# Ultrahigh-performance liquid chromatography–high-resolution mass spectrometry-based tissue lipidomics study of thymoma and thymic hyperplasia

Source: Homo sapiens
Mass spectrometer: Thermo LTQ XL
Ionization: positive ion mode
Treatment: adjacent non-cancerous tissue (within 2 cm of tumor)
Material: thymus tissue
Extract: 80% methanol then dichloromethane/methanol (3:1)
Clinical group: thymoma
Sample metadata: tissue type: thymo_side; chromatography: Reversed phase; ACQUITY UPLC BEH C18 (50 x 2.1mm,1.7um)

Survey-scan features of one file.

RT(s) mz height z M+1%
169 596.507 7.9e3 1 31
169 628.512 5.6e3 1 36
170 772.545 1.5e4 1 48
170 475.355 4.5e3 - -
171 196.764 6.1e3 - -
171 488.392 3.8e3 - -
173 752.630 2.9e3 - -
174 675.642 2.7e4 1 49
174 338.329 2.0e4 1 22
174 800.577 3.2e3 - -
175 121.122 5.8e4 - -
175 196.760 9.3e3 - -
175 792.644 8.2e3 - -
175 339.335 8.0e3 - -
175 678.697 7.1e3 - -
175 454.308 6.8e3 - -
175 312.325 5.4e3 - -
175 198.653 5.3e3 - -
175 676.588 4.9e3 - -
175 794.604 4.7e3 - -
175 198.651 4.6e3 - -
175 484.453 4.4e3 1 51
175 656.275 3.4e3 - -
175 624.537 2.9e3 - -
176 1029.907 2.9e4 1 63
176 500.423 1.1e4 - -
176 198.656 6.1e3 - -
176 522.295 5.1e3 - -
176 759.625 4.9e3 - -
176 677.662 4.8e3 - -
176 676.554 4.0e3 - -
176 1034.989 3.9e3 - -
176 676.773 3.9e3 - -
176 1001.911 3.5e3 - -
176 965.936 3.5e3 - -
177 777.699 3.9e4 1 52
177 649.659 2.3e4 1 44
177 925.621 1.4e4 1 45
177 763.647 1.4e4 1 44
177 105.042 1.3e4 - -
177 168.921 1.1e4 - -
177 676.717 9.6e3 1 46
177 339.352 9.3e3 - -
177 508.353 8.5e3 - -
177 273.493 8.0e3 - -
177 805.692 7.2e3 1 48
177 169.171 5.2e3 - -
177 429.305 4.2e3 - -
177 675.420 3.8e3 2 92
177 1096.958 3.8e3 - -
177 819.744 3.7e3 1 61
177 458.376 3.5e3 - -
177 376.296 3.4e3 - -
177 675.431 3.3e3 2 117
177 241.487 3.1e3 - -
177 879.614 3.0e3 - -
177 198.646 2.9e3 - -
178 675.627 1.8e4 1 50
178 494.301 1.4e4 1 25
178 675.721 1.4e4 1 61
178 897.626 9.2e3 1 65
178 283.741 9.1e3 - -
178 618.201 3.7e3 - -
178 355.359 3.6e3 - -
178 303.292 2.8e3 - -
178 232.190 2.7e3 - -
179 791.641 1.3e4 - -
179 196.755 1.0e4 - -
179 675.586 8.6e3 1 50
179 357.373 8.1e3 - -
179 675.771 7.2e3 1 43
179 676.740 7.2e3 - -
179 610.269 6.5e3 1 26
179 552.480 6.0e3 1 39
179 338.310 5.5e3 - -
179 338.375 5.1e3 - -
179 198.659 4.6e3 - -
179 429.309 4.2e3 - -
179 338.378 4.0e3 - -
179 446.374 3.1e3 - -
180 528.417 1.1e4 1 25
180 466.306 1.0e4 - -
180 816.571 6.2e3 - -
180 584.485 6.0e3 1 37
180 675.577 6.0e3 - -
180 486.370 4.3e3 - -
180 589.291 4.1e3 - -
180 303.296 3.8e3 - -
180 722.266 3.3e3 - -
180 501.426 3.3e3 - -
180 764.313 2.8e3 - -
181 514.366 3.9e4 1 22
181 560.293 6.1e3 - -
181 818.586 5.4e3 - -
181 166.086 2.9e3 - -
181 744.249 2.9e3 - -
182 196.758 8.6e3 - -
182 422.292 8.5e3 - -
182 122.096 7.5e3 - -
182 798.560 5.3e3 1 63
182 429.334 3.5e3 - -
182 124.038 3.2e3 - -
183 588.288 1.5e4 - -
184 508.454 5.7e3 1 28
185 196.762 5.9e3 - -
186 167.012 2.4e4 - -
186 474.392 4.5e3 1 26
186 133.104 2.8e3 - -
187 145.169 5.3e4 - -
187 774.561 1.6e4 1 49
187 134.986 8.2e3 - -
187 131.117 3.4e3 - -
192 115.122 6.4e4 - -
192 540.459 4.4e3 - -
192 642.434 4.1e3 - -
193 132.101 7.0e4 - -
193 596.220 9.0e3 1 29
193 670.465 7.8e3 1 33
194 427.424 2.2e4 1 20
194 186.043 2.1e4 - -
194 350.340 1.8e4 1 20
194 134.986 7.9e3 - -
194 184.073 6.0e3 - -
194 800.576 3.1e3 - -
194 382.366 2.8e3 - -
195 468.475 9.4e3 1 30
195 464.428 3.7e3 1 31
196 115.122 7.2e4 - -
196 816.571 7.1e3 1 46
198 111.091 6.4e4 - -
198 145.169 5.8e4 - -
198 156.149 5.6e3 - -
198 129.101 3.4e3 - -
199 110.059 1.5e4 - -
200 114.091 1.3e4 - -
200 541.433 3.0e3 - -
201 772.545 1.5e4 1 39
201 660.422 6.6e3 - -
201 698.496 6.4e3 1 44
201 536.501 5.1e3 1 37
201 273.493 3.0e3 - -
201 488.405 2.7e3 - -
202 196.760 4.8e3 - -
203 544.455 2.5e4 1 23
203 493.348 6.2e3 1 31
203 218.060 3.9e3 - -
205 196.764 3.8e3 - -
206 415.355 1.2e4 1 17
206 433.365 7.8e3 - -
206 516.445 6.7e3 1 38
206 516.459 3.7e3 - -
206 516.392 2.9e3 - -
207 132.101 6.3e4 - -
207 434.374 3.0e4 1 18
209 145.169 6.2e4 - -
209 100.111 2.2e4 - -
209 130.086 1.7e4 - -
209 604.433 2.9e3 - -
211 111.091 6.0e4 - -
211 196.761 4.8e3 - -
211 600.553 4.3e3 1 41
211 799.564 2.7e3 - -
212 123.055 3.7e4 - -
213 476.407 3.7e3 - -
213 431.349 3.0e3 - -
214 151.096 8.6e3 - -
215 462.392 2.8e4 1 18
215 417.334 5.1e3 1 24
216 111.091 6.1e4 - -
216 130.158 2.6e4 - -
216 265.007 1.3e4 - -
216 652.511 3.5e3 1 38
218 185.164 6.9e3 - -
218 661.426 3.5e3 - -
219 158.117 4.5e3 - -
219 196.766 4.2e3 - -
219 508.433 3.1e3 - -
221 498.485 1.2e4 - -
221 196.759 4.0e3 - -
222 640.192 1.7e4 1 43
224 552.194 1.1e4 1 35
225 499.489 2.8e3 - -
226 556.528 6.2e4 1 24
226 196.760 4.8e3 - -
226 273.493 3.5e3 - -
226 198.654 2.9e3 - -
228 115.122 6.9e4 - -
228 145.169 6.4e4 - -
228 117.138 3.3e4 - -
228 150.112 6.1e3 - -
228 194.060 5.6e3 - -
230 121.122 5.1e4 - -
230 116.106 1.9e4 - -
231 541.434 4.8e3 1 28
232 196.154 6.9e3 - -
232 624.160 3.8e3 1 40
233 457.434 2.8e3 - -
234 115.122 6.5e4 - -
234 240.180 7.5e3 - -
234 109.075 5.9e3 - -
